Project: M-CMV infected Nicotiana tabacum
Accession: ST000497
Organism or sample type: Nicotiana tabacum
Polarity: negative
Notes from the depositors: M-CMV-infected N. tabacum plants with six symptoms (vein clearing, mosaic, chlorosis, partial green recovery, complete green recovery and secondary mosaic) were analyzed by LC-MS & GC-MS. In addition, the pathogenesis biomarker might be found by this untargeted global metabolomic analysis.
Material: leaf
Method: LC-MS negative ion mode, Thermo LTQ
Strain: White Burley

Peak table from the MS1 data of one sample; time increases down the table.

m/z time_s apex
513.1 219 3.1e3
514.4 219 3.0e3
451.4 219 2.0e3
379.3 219 1.6e3
487.5 219 1.6e3
371.3 219 1.4e3
601.1 219 1.2e3
493.4 219 7.1e2
864.8 219 6.9e2
448.5 219 6.2e2
394.3 219 5.8e2
461.4 219 4.1e3
444.4 219 3.0e3
471.4 219 1.2e3
843.3 220 3.9e3
895.4 220 2.2e3
598.1 220 1.7e3
842.7 220 1.2e3
742.4 220 8.7e2
468.4 220 8.0e2
859.0 220 6.9e2
865.2 220 6.6e2
483.3 220 1.7e3
352.3 220 8.4e2
334.3 220 7.4e2
618.6 220 6.1e2
324.1 221 4.2e3
90.1 221 2.1e3
446.5 221 2.0e3
111.2 221 1.8e3
326.1 221 1.7e3
499.3 221 1.6e3
289.2 221 1.4e3
376.3 221 1.2e3
721.5 221 8.8e2
258.3 221 8.7e2
399.3 221 7.0e2
698.4 221 4.2e3
349.3 221 4.0e3
221.1 221 2.8e3
351.3 221 1.9e3
720.3 221 1.1e3
837.4 221 1.1e3
222.2 221 9.3e2
585.4 221 5.8e2
802.7 221 5.3e2
517.3 222 2.9e3
174.1 222 6.1e2
577.2 222 5.5e2
298.1 222 5.2e2
491.4 222 2.2e3
265.0 222 1.3e3
392.3 222 7.7e2
542.4 222 7.4e2
480.4 222 5.5e2
304.9 222 5.5e2
110.1 223 6.4e2
661.3 223 5.8e2
463.2 223 2.9e3
268.1 223 8.2e2
270.2 223 7.4e2
404.4 223 5.2e2
749.5 223 5.1e2
509.4 224 2.8e3
254.4 224 1.9e3
160.2 224 1.0e3
398.3 224 5.4e2
341.3 224 3.4e3
339.2 224 1.4e3
267.1 224 1.1e3
335.1 224 8.3e2
364.3 225 8.2e2
206.2 225 8.1e2
563.3 225 5.6e2
356.3 225 5.5e2
321.2 225 2.4e3
243.1 225 2.1e3
595.2 225 1.1e3
408.4 225 5.9e2
505.3 225 5.7e2
238.1 225 5.5e2
253.1 226 2.3e3
375.2 226 1.5e3
405.2 226 1.0e3
312.3 226 7.6e2
627.4 226 7.4e2
477.3 226 7.2e2
316.3 226 6.6e2
580.3 226 6.2e2
745.3 226 6.0e2
516.7 226 4.5e3
938.2 226 2.5e3
307.3 226 2.3e3
337.1 226 1.8e3
617.4 226 1.4e3
195.1 226 1.4e3
424.3 226 1.1e3
308.2 226 9.1e2
272.4 226 8.3e2
625.5 226 7.3e2
609.4 226 5.6e2
600.9 227 1.0e3
576.5 227 8.7e2
434.3 227 6.7e2
438.3 227 5.1e2
604.4 227 5.1e2
289.2 227 4.1e3
383.3 227 3.1e3
444.4 227 2.3e3
461.3 227 1.9e3
373.0 227 1.2e3
416.4 227 8.9e2
437.2 227 7.3e2
533.2 227 6.3e2
691.3 227 6.0e2
410.3 227 5.3e2
820.4 228 1.7e3
443.3 228 1.6e3
313.2 228 1.4e3
388.4 228 8.0e2
983.0 228 6.1e2
501.3 228 5.8e2
803.4 228 4.1e3
162.1 228 2.9e3
821.3 228 1.8e3
475.3 228 1.4e3
328.5 228 9.5e2
409.3 228 8.8e2
497.4 228 7.7e2
140.1 228 5.9e2
341.3 229 3.5e3
329.3 229 2.3e3
465.3 229 9.7e2
825.4 229 9.1e2
833.5 229 5.0e2
401.2 229 4.6e3
857.3 229 3.9e3
339.3 229 1.7e3
345.3 229 1.4e3
506.4 229 1.2e3
901.0 229 8.9e2
441.2 229 8.6e2
439.3 229 8.6e2
879.2 229 8.5e2
847.4 229 6.1e2
873.2 229 5.4e2
485.3 230 1.5e3
424.4 230 6.1e2
508.4 230 5.9e2
340.3 230 2.0e3
370.2 230 1.7e3
236.3 230 6.1e2
423.3 231 7.7e2
636.5 231 7.0e2
793.4 231 6.9e2
389.2 231 6.7e2
635.4 231 6.3e2
581.6 231 6.2e2
88.3 231 3.6e3
391.4 231 1.0e3
480.6 231 8.6e2
360.3 231 7.8e2
527.3 231 6.6e2
325.4 232 3.4e3
429.3 232 2.9e3
369.1 232 2.8e3
301.3 232 2.8e3
453.4 232 1.0e3
487.4 232 1.0e3
391.2 232 8.0e2
196.2 232 7.1e2
509.5 232 6.4e2
528.5 232 5.6e2
821.3 232 1.6e3
288.3 232 1.0e3
106.2 233 1.3e3
385.2 233 8.3e2
314.4 233 7.5e2
386.4 233 6.0e2
449.2 233 3.7e3
485.4 233 2.6e3
827.5 233 1.3e3
377.2 233 9.1e2
542.6 233 8.8e2
849.3 233 8.5e2
543.5 233 7.5e2
590.4 233 7.2e2
534.8 233 5.6e2
679.5 233 5.1e2
291.2 234 5.1e3
146.0 234 4.0e3
315.3 234 3.5e3
295.1 234 1.4e3
659.4 234 1.2e3
397.2 234 8.4e2
209.1 234 8.2e2
402.3 234 7.7e2
388.9 234 6.1e2
86.1 234 6.0e2
569.1 235 5.5e2
400.3 235 5.4e2
733.2 235 1.6e3
673.4 235 6.6e2
740.5 235 5.9e2
190.3 235 5.8e2
345.2 235 2.0e3
277.3 235 1.5e3
259.0 235 6.3e2
298.3 235 6.2e2
470.7 235 6.1e2
378.2 235 5.8e2
455.3 235 5.1e2
467.4 236 8.7e2
278.3 236 8.1e2
906.3 236 7.3e2
424.9 236 4.6e3
365.3 236 2.9e3
598.5 236 1.1e3
468.4 236 8.5e2
641.4 236 7.9e2
661.4 236 7.5e2
444.2 236 7.2e2
420.2 236 6.8e2
553.3 236 5.7e2
803.3 237 2.7e3
631.5 237 1.1e3
901.5 237 8.6e2
424.3 237 6.0e2
436.3 237 5.2e2
296.3 237 5.1e2
478.4 237 5.1e2
294.2 237 3.6e3
300.4 237 3.3e3
268.2 237 7.5e2
535.3 237 6.8e2
384.3 237 5.9e2
579.2 238 7.9e2
422.3 238 5.1e2
517.3 238 5.2e3
836.5 238 7.3e2
578.3 238 6.5e2
330.1 238 6.2e2
515.3 238 5.4e2
222.2 238 5.2e2
373.1 239 2.8e3
250.9 239 1.8e3
464.3 239 1.0e3
536.3 239 8.1e2
841.2 239 7.3e2
580.3 239 5.5e2
192.2 239 5.1e2
819.3 239 5.3e3
849.4 239 1.7e3
469.3 239 1.4e3
842.3 239 6.8e2
266.3 239 6.7e2
595.3 239 6.3e2
503.3 239 6.0e2
639.3 239 5.1e2
805.4 240 2.5e3
489.4 240 1.6e3
563.3 240 9.8e2
362.2 240 8.9e2
634.4 240 7.8e2
480.6 240 7.5e2
458.3 240 7.1e2
305.2 240 5.6e2
90.2 240 3.1e3
320.8 240 8.2e2
484.3 240 6.6e2
584.4 240 6.6e2
481.2 241 3.9e3
337.2 241 3.9e3
333.3 241 3.5e3
389.2 241 2.9e3
818.3 241 2.4e3
375.1 241 2.2e3
310.2 241 1.1e3
462.3 241 8.8e2
312.3 241 6.6e2
586.4 241 5.4e2
347.2 241 1.6e3
474.5 241 1.5e3
585.3 241 8.3e2
421.2 241 7.3e2
501.2 241 6.3e2
321.4 241 5.9e2
650.7 241 5.9e2
537.3 241 5.6e2
371.3 242 3.0e3
406.1 242 1.2e3
408.2 242 9.6e2
407.3 242 9.6e2
451.3 242 9.2e2
309.2 242 7.3e2
332.3 242 5.4e2
673.4 242 1.8e3
439.2 242 1.8e3
491.4 242 1.6e3
577.4 242 1.2e3
430.4 242 1.1e3
502.1 242 9.9e2
492.5 242 8.7e2
396.3 242 6.5e2
404.2 242 5.4e2
607.3 242 5.4e2
438.2 242 5.1e2
289.2 243 1.8e3
395.2 243 1.5e3
500.4 243 8.6e2
825.5 244 3.1e3
228.3 244 1.9e3
457.3 244 1.8e3
440.3 244 1.1e3
564.5 244 8.8e2
285.2 244 8.1e2
565.5 244 7.4e2
645.1 244 7.2e2
441.3 244 6.5e2
516.4 244 6.2e2
416.4 244 6.2e2
967.4 244 5.4e2
265.0 244 3.8e3
264.3 244 1.5e3
326.2 244 1.2e3
651.4 244 8.3e2
298.3 244 7.1e2
848.5 244 6.6e2
296.2 244 6.1e2
354.3 244 5.7e2
394.2 244 5.3e2
273.1 245 1.2e3
303.3 245 1.1e3
490.4 245 7.2e2
281.2 245 2.1e3
271.2 245 1.5e3
339.3 245 1.2e3
357.0 245 1.1e3
96.3 245 8.9e2
312.4 245 5.1e2
419.2 245 1.0e3
355.2 245 9.1e2
541.3 245 9.0e2
381.2 245 7.9e2
88.1 246 2.0e3
272.3 246 1.1e3
388.3 246 5.8e2
817.4 246 5.7e2
382.2 246 5.6e2
716.2 246 5.2e2
287.2 246 1.2e3
494.7 246 6.2e2
443.3 246 6.2e2
655.3 246 6.2e2
294.2 247 1.5e3
378.2 247 9.0e2
854.7 247 8.7e2
464.3 247 7.5e2
376.2 247 1.2e3
470.4 247 1.2e3
422.2 247 1.0e3
480.3 247 8.9e2
493.4 247 8.1e2
635.4 247 7.4e2
586.8 247 6.6e2
466.6 247 5.5e2
308.3 247 5.2e2
478.0 248 2.2e3
715.2 248 1.4e3
712.5 248 1.3e3
521.3 248 7.0e2
370.7 248 7.0e2
587.3 248 6.9e2
725.3 248 6.0e2
380.4 248 5.7e2
428.4 248 5.5e2
263.2 248 1.8e3
472.4 248 1.5e3
307.0 248 1.3e3
400.9 248 8.4e2
453.3 248 7.3e2
871.5 248 6.0e2
683.3 248 5.2e2
333.2 249 3.1e3
615.5 249 1.6e3
250.2 249 1.2e3
218.2 249 1.1e3
316.1 249 1.0e3
733.2 249 8.8e2
734.7 249 8.8e2
777.6 249 6.0e2
520.4 249 5.5e2
827.4 249 3.1e3
316.6 249 2.2e3
455.2 249 1.4e3
402.3 249 1.4e3
545.4 249 1.0e3
844.3 249 9.7e2
202.2 249 7.4e2
864.4 249 6.0e2
